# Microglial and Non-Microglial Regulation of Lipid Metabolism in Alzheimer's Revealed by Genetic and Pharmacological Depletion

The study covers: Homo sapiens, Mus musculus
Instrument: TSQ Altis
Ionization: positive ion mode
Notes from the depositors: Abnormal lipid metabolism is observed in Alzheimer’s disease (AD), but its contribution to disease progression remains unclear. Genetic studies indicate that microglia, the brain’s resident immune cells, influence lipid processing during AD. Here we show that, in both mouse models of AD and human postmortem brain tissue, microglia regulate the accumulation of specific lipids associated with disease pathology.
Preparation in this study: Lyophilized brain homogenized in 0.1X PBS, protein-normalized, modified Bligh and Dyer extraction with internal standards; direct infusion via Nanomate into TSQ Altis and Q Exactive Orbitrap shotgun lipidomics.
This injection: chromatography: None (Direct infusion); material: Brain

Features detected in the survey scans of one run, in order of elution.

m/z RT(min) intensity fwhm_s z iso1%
938.1 6.41 2.4e5 7 - -
954.2 6.41 2.4e5 15 - -
979.7 6.41 2.4e5 24 - -
603.6 6.41 2.3e5 6 - -
969.4 6.41 2.2e5 51 - -
873.0 6.41 2.0e5 10 - -
911.2 6.41 1.8e5 5 - -
900.0 6.41 1.3e5 8 - -
996.1 6.42 2.8e5 6 - -
621.8 6.42 2.5e5 7 - -
889.4 6.42 2.5e5 11 - -
904.2 6.42 2.5e5 11 - -
611.5 6.42 2.5e5 13 - -
998.6 6.42 2.1e5 45 - -
688.9 6.42 1.6e5 8 - -
699.9 6.43 3.0e5 6 - -
630.8 6.43 2.9e5 17 - -
689.3 6.43 2.6e5 18 - -
676.6 6.43 2.5e5 14 - -
955.7 6.43 2.4e5 18 - -
612.4 6.43 2.4e5 27 - -
645.6 6.43 2.4e5 22 - -
690.5 6.43 2.3e5 20 - -
998.9 6.43 2.2e5 15 - -
608.6 6.45 2.6e5 26 - -
988.3 6.45 2.5e5 18 - -
968.5 6.45 2.2e5 25 - -
903.4 6.45 2.2e5 6 - -
974.0 6.45 2.1e5 14 - -
656.6 6.45 2.0e5 6 - -
917.0 6.45 1.7e5 7 - -
642.1 6.45 1.6e5 10 - -
912.0 6.45 1.5e5 6 - -
966.5 6.46 2.7e5 30 1 69
667.9 6.46 2.2e5 18 - -
714.8 6.46 2.1e5 37 - -
884.1 6.46 1.7e5 6 - -
983.0 6.46 1.7e5 8 - -
993.9 6.46 1.5e5 6 - -
648.7 6.47 2.6e5 22 - -
623.4 6.47 2.5e5 28 - -
908.1 6.47 2.3e5 7 1 83
675.9 6.47 2.1e5 8 - -
924.2 6.47 2.0e5 5 - -
852.9 6.47 2.0e5 17 - -
610.4 6.49 2.7e5 13 - -
913.9 6.49 2.3e5 3 - -
955.5 6.49 2.0e5 19 - -
963.9 6.49 2.0e5 8 - -
868.2 6.50 2.7e5 9 - -
622.5 6.50 2.6e5 14 - -
934.2 6.50 2.4e5 6 - -
844.9 6.50 2.3e5 8 - -
885.8 6.50 2.2e5 30 - -
972.8 6.50 1.8e5 14 - -
609.0 6.51 2.9e5 9 - -
931.6 6.51 2.6e5 6 - -
632.4 6.51 2.5e5 14 - -
887.0 6.51 2.2e5 13 - -
978.9 6.51 1.9e5 6 - -
928.1 6.51 1.9e5 20 - -
602.0 6.53 2.8e5 12 - -
644.1 6.53 2.4e5 17 - -
612.0 6.53 2.4e5 35 - -
916.1 6.53 2.2e5 13 - -
716.2 6.53 2.1e5 12 - -
995.8 6.53 1.9e5 9 - -
664.3 6.54 2.9e5 23 - -
803.9 6.54 2.8e5 8 - -
992.0 6.54 2.3e5 14 - -
937.1 6.54 1.5e5 11 - -
897.8 6.55 2.8e5 18 - -
627.1 6.55 2.6e5 12 - -
646.8 6.55 2.5e5 13 - -
731.0 6.55 2.2e5 19 - -
879.8 6.55 2.2e5 13 - -
976.2 6.55 1.9e5 7 - -
626.6 6.57 2.8e5 15 - -
994.6 6.57 2.7e5 9 - -
886.2 6.57 2.6e5 26 - -
705.0 6.57 2.4e5 29 - -
957.2 6.57 2.3e5 13 - -
658.1 6.57 2.3e5 16 - -
949.1 6.57 2.2e5 12 - -
634.7 6.58 2.8e5 11 - -
978.5 6.58 2.6e5 40 - -
717.3 6.58 2.6e5 13 - -
604.4 6.58 2.5e5 10 - -
665.6 6.58 2.3e5 13 - -
632.6 6.58 2.2e5 8 - -
975.5 6.58 2.2e5 24 - -
966.4 6.58 2.1e5 6 - -
915.3 6.59 2.7e5 15 - -
706.7 6.59 2.7e5 25 - -
931.4 6.59 2.4e5 8 - -
828.9 6.59 2.1e5 11 - -
907.1 6.59 1.8e5 10 - -
639.0 6.61 3.0e5 27 - -
729.7 6.61 2.9e5 13 - -
602.8 6.61 2.9e5 22 - -
